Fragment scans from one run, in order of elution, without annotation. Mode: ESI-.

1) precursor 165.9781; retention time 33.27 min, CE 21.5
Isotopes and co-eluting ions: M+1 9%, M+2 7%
Ion m/z,rel_int
57.974,8
122.023,6
134.005,13
165.978,999

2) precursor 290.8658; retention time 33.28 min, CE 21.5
Ion m/z,rel_int
164.888,121
258.876,999
290.866,32

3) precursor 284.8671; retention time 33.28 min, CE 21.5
Ion m/z,rel_int
112.984,106
158.889,94
252.877,999
284.869,39

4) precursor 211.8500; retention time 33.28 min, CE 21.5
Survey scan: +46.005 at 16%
Ion m/z,rel_int
118.923,33
167.107,38
179.858,999
180.858,467
211.849,147

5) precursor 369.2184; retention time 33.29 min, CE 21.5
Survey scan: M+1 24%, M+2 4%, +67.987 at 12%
Ion m/z,rel_int
73.081,33
112.984,65
138.999,47
232.986,308
233.166,600
295.182,999

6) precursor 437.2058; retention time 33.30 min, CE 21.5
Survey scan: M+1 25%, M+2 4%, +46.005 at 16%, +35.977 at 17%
Ion m/z,rel_int
68.994,98
112.984,999

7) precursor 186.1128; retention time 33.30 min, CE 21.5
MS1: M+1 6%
Ion m/z,rel_int
112.984,20
125.096,568
142.897,129
143.070,20
158.892,184
186.113,999

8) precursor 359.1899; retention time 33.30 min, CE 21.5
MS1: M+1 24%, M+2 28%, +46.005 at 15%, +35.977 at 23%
Ion m/z,rel_int
71.041,436
71.045,941
77.990,247
112.984,759
180.013,266
214.960,221
233.165,999
295.183,596
305.244,262

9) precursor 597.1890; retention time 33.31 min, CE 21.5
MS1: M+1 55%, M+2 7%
Ion m/z,rel_int
100.932,193
112.984,150
115.919,474
158.974,999
339.829,30
525.192,30

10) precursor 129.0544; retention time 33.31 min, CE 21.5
Ion m/z,rel_int
61.909,159
61.987,350
70.922,252
70.926,595
85.028,999
101.023,193

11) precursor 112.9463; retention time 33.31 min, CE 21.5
Ion m/z,rel_int
68.994,999

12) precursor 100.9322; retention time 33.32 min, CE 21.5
Ion m/z,rel_int
57.033,34
100.932,999

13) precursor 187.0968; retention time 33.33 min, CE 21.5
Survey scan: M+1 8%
Ion m/z,rel_int
97.063,15
99.924,28
115.919,18
116.927,20
125.060,19
125.096,456
126.099,39
141.127,14
142.897,85
143.070,23
143.898,126
158.892,155
159.893,204
169.087,17
187.097,999

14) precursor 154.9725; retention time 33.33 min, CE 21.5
Ion m/z,rel_int
58.990,101
60.986,256
68.994,190
101.037,32
112.984,999

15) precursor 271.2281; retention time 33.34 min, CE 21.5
Ion m/z,rel_int
68.994,50
112.984,999
271.228,839

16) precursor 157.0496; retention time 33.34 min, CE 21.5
Ion m/z,rel_int
53.899,40
89.023,343
98.938,412
113.059,504
113.925,999
157.050,198

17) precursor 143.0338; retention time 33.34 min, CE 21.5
Ion m/z,rel_int
99.044,999
113.925,893
143.034,718

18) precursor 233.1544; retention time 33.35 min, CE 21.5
Ion m/z,rel_int
83.049,20
97.064,12
100.924,11
112.984,101
115.920,10
137.003,19
138.999,302
157.884,52
158.883,21
158.892,45
159.065,25
159.893,64
188.942,62
200.866,33
200.939,185
201.865,19
201.940,195
233.152,999

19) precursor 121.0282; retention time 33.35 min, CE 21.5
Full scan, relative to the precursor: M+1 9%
Ion m/z,rel_int
58.067,18
82.105,18
94.028,48
121.028,999

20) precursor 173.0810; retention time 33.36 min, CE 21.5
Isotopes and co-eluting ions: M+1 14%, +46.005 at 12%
Ion m/z,rel_int
59.012,59
69.907,69
69.911,148
71.013,19
76.957,29
78.953,49
111.080,606
112.984,88
127.111,35
129.054,45
129.091,52
129.878,23
155.886,35
156.894,25
173.081,999

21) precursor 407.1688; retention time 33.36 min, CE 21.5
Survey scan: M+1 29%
Ion m/z,rel_int
68.994,74
70.194,46
70.198,199
112.984,999

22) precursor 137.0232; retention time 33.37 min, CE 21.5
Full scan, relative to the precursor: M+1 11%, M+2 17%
Ion m/z,rel_int
93.033,995
93.044,247
108.020,261
137.023,999

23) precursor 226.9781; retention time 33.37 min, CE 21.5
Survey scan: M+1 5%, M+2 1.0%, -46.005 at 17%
Ion m/z,rel_int
68.994,77
112.984,999

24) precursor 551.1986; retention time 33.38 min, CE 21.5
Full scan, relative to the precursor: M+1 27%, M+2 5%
Ion m/z,rel_int
68.994,106
112.984,999

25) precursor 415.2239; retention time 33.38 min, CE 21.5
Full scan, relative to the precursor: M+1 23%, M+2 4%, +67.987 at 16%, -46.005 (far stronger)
Ion m/z,rel_int
50.575,103
60.606,109
70.273,999
91.560,134
99.785,119
129.581,124

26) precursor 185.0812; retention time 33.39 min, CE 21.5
Ion m/z,rel_int
113.096,60
123.080,108
125.096,192
140.899,640
141.054,81
141.091,676
156.894,999
167.069,49
185.081,446

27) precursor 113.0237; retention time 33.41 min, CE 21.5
Ion m/z,rel_int
68.994,999

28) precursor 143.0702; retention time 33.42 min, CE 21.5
Ion m/z,rel_int
81.888,848
98.911,871
99.044,999

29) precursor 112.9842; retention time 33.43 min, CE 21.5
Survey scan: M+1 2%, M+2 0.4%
Ion m/z,rel_int
68.994,999
112.984,92

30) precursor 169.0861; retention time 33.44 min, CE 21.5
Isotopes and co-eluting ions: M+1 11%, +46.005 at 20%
Ion m/z,rel_int
71.049,124
97.064,61
123.080,48
125.060,69
125.096,999
126.099,46
141.090,34
169.086,410

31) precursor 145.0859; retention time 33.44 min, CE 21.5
Ion m/z,rel_int
83.049,288
99.074,35
99.080,181
100.932,383
101.059,355
101.932,58
115.919,999
116.919,117
145.086,301

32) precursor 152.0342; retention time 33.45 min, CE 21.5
Ion m/z,rel_int
78.957,36
87.992,21
108.044,53
109.064,34
122.036,52
152.034,999

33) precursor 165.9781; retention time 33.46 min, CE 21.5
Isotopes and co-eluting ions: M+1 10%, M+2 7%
Ion m/z,rel_int
57.974,8
59.962,5
78.958,5
123.080,7
134.006,9
165.978,999

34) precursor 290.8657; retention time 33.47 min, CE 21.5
Ion m/z,rel_int
164.888,96
258.876,999

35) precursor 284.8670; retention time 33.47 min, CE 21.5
Ion m/z,rel_int
112.984,93
158.889,92
252.877,999
284.867,42

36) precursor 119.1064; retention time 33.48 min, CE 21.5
Ion m/z,rel_int
55.945,369
61.987,999
80.988,321
100.924,589
101.923,438
113.139,355

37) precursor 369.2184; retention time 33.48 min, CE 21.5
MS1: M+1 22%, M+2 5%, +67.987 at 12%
Ion m/z,rel_int
53.997,37
60.068,40
60.971,47
69.012,35
112.984,80
126.855,37
137.921,44
217.204,41
232.986,340
233.165,664
287.875,41
295.181,999

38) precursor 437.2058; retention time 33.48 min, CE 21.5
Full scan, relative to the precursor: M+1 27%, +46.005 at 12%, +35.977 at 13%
Ion m/z,rel_int
68.994,91
112.984,999

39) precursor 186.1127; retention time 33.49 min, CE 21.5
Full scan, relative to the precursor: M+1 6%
Ion m/z,rel_int
112.984,19
125.096,580
142.897,125
158.892,177
169.086,31
186.113,999

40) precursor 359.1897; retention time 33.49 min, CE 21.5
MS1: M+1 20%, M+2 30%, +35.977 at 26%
Ion m/z,rel_int
68.993,999
102.918,33
112.128,34
112.984,66
212.758,41
233.165,125
278.336,38
295.184,46

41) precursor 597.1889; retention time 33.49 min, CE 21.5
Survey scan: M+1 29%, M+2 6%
Ion m/z,rel_int
71.046,125
100.932,175
112.984,152
115.919,470
158.974,999
509.101,30

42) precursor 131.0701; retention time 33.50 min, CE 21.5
Ion m/z,rel_int
85.064,518
87.044,999
113.925,330
124.913,122
131.070,856

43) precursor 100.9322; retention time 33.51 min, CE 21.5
Ion m/z,rel_int
71.073,20
93.130,20
100.932,999

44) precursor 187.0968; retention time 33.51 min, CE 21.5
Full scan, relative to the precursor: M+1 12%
Ion m/z,rel_int
59.012,26
99.924,44
115.920,25
125.096,456
126.099,26
129.935,14
142.897,88
143.070,21
143.898,113
158.892,158
159.893,208
187.097,999

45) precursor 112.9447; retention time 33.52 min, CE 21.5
Ion m/z,rel_int
68.994,999

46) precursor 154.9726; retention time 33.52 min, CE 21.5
Ion m/z,rel_int
58.990,113
60.986,272
68.994,194
101.037,31
112.984,999
154.973,31

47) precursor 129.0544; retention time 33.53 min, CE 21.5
Ion m/z,rel_int
61.987,393
85.028,999
129.054,454

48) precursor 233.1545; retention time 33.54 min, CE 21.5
Ion m/z,rel_int
97.064,17
100.924,10
112.984,94
137.003,24
138.999,302
157.884,51
158.883,23
158.892,43
159.065,31
159.893,66
188.942,56
200.866,37
200.939,220
201.864,26
201.940,254
233.153,999

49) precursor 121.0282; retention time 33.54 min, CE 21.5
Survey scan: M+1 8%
Ion m/z,rel_int
70.062,153
70.066,42
94.028,44
121.028,999

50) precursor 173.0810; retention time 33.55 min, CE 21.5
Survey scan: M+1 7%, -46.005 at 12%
Ion m/z,rel_int
59.012,65
70.063,225
76.957,38
78.953,58
111.080,570
112.984,98
127.112,33
129.054,36
129.091,52
155.886,24
156.894,60
160.169,20
173.081,999

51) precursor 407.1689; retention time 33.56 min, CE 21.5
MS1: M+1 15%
Ion m/z,rel_int
68.994,70
112.984,999
175.951,31

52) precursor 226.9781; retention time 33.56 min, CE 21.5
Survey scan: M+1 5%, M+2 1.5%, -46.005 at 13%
Ion m/z,rel_int
68.994,78
112.984,999

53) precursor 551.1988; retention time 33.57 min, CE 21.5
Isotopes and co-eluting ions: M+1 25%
Ion m/z,rel_int
68.994,104
112.984,999

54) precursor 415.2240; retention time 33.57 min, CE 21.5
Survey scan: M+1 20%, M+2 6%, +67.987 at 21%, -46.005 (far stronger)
Ion m/z,rel_int
70.274,999
112.984,137
126.433,118
246.506,113

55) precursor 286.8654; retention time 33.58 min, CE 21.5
Ion m/z,rel_int
112.984,171
160.888,103
254.875,999
286.866,35

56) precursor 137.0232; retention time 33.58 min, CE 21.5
Ion m/z,rel_int
93.033,682
93.044,150
108.020,248
137.023,999

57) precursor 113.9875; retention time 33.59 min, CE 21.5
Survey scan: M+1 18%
Ion m/z,rel_int
57.033,41
59.049,44
68.994,999
69.998,847
113.988,176

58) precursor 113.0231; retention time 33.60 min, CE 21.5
Ion m/z,rel_int
68.994,999

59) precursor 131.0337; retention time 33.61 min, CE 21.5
Ion m/z,rel_int
85.064,354
87.044,999
99.925,101
113.925,340
131.034,493

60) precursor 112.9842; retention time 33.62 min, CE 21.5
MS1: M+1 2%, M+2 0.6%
Ion m/z,rel_int
68.994,999
112.984,94

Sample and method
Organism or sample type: Solanum lycopersicum
Mass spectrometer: Thermo Q Exactive Plus Orbitrap
Strain: Moneymaker
Extract: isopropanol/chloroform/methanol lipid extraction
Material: roots
Method: C30 reversed phase, negative mode
Treatment: hypoxia (48 h waterlogging)
Sample: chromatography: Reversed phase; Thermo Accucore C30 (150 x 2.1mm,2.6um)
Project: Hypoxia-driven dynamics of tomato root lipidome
